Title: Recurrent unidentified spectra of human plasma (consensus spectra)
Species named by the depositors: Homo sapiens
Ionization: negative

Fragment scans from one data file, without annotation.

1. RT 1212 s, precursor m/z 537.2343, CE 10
207.0109 1
537.2328 100

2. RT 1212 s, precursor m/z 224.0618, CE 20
89.0241 1
96.9599 12
224.0615 100

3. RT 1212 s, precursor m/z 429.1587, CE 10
96.9597 3
429.1581 100

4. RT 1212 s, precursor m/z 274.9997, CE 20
207.0120 100
208.0154 8

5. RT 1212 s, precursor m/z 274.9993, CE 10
207.0115 100
208.0149 8
274.9987 9

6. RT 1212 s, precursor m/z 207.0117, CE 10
161.0451 1
207.0116 100

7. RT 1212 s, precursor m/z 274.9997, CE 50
79.9574 18
143.0502 70
144.0535 6
207.0120 100
208.0154 8

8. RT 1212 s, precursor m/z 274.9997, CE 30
207.0119 100
208.0153 8

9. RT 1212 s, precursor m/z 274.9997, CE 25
207.0119 100
208.0153 8

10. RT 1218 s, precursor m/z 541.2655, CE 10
540.2525 1
541.2642 100

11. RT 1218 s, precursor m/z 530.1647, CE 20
113.0247 21
175.0251 9
286.1449 3
462.1766 100
463.1800 22

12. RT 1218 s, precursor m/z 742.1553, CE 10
167.0707 16
211.0605 9
229.0712 6
255.0502 4
273.0611 56
274.0643 4
332.9671 56
333.9718 5
394.0224 100
395.0264 11
538.0645 17
598.1134 4
